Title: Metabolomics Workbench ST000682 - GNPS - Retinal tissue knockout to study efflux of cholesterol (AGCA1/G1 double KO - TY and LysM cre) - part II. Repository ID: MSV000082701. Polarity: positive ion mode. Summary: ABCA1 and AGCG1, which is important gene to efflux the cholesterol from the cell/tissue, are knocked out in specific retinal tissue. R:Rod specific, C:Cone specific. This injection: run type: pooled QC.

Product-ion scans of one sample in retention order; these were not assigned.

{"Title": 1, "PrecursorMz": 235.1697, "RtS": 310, "Mz": [235.172,179.105,57.072,123.039,101.062,57.079], "ab": [100.0,23.6,18.6,13.9,6.5,3.7]}

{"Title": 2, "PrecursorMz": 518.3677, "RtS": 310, "Mz": [235.168,159.063,381.303,402.222,441.309,402.248,483.372,179.105,402.323,402.352,385.296,59.063,159.116,381.289], "ab": [100.0,60.0,37.8,36.2,29.5,20.1,17.6,16.1,16.1,16.1,15.8,15.4,15.2,15.1]}

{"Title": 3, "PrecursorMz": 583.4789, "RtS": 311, "Mz": [159.067,235.172,381.304,518.370,59.062,385.347,402.352,402.387,441.323,518.323,161.129,179.111,163.144,518.222], "ab": [100.0,87.3,79.7,74.0,35.0,30.5,25.3,19.5,18.4,13.3,12.3,11.7,9.9,8.9]}

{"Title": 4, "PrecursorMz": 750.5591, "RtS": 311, "Mz": [701.559,184.073,728.519,750.560,219.174,702.464,719.451,678.496,719.522,728.590,496.297,728.567], "ab": [100.0,15.8,13.1,6.2,5.4,3.8,3.7,3.4,2.8,2.2,2.1,2.1]}

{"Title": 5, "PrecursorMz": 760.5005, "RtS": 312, "Mz": [701.559,184.072,750.572,728.524,760.496,702.562,750.505,702.447,719.479,219.175,59.063,728.585,619.460], "ab": [100.0,20.2,19.3,14.7,11.2,11.1,6.6,5.8,5.6,3.7,3.3,3.0,3.0]}

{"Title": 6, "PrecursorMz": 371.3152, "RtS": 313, "Mz": [59.063,324.328,324.245,289.212,147.066,129.057,123.083,324.209,324.189,307.206,149.027,154.099,71.085], "ab": [100.0,74.0,30.6,18.9,18.2,17.1,11.6,10.6,9.4,6.9,6.4,4.9,4.4]}

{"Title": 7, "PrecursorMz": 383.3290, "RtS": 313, "Mz": [383.331,301.141,324.319,371.201,324.240,324.336,354.350,324.365,289.197,241.186,147.066,307.198,211.156,371.235], "ab": [100.0,45.5,23.0,19.4,10.5,8.9,7.2,5.2,4.9,4.5,4.1,2.9,2.8,2.8]}

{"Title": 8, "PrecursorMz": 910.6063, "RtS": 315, "Mz": [723.537,725.543,908.547,724.541,852.550,385.275], "ab": [100.0,71.9,64.7,10.0,7.9,3.8]}

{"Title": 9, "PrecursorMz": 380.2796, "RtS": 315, "Mz": [102.127,151.027,150.025,149.023,207.089,60.082,363.310,299.062,195.119,309.145,281.176,309.237,281.215,279.152], "ab": [100.0,73.5,51.8,38.1,12.6,7.0,5.3,4.1,3.6,3.5,3.3,2.8,2.7,2.7]}

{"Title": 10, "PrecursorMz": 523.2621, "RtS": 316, "Mz": [523.260,159.079,478.387,159.019,131.085,215.083,253.123,107.049,131.049,133.065,380.271,144.054,121.065,151.028], "ab": [100.0,75.8,28.0,11.8,10.6,10.5,7.7,4.8,4.5,3.3,3.3,3.2,2.8,2.6]}

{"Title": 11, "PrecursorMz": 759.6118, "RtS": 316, "Mz": [736.526,523.258,184.072,718.519,701.561,478.391,700.438], "ab": [100.0,14.2,9.0,5.6,4.7,2.8,2.4]}

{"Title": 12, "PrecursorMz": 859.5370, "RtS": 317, "Mz": [822.503,599.502,59.062,586.325], "ab": [100.0,11.4,6.4,3.7]}
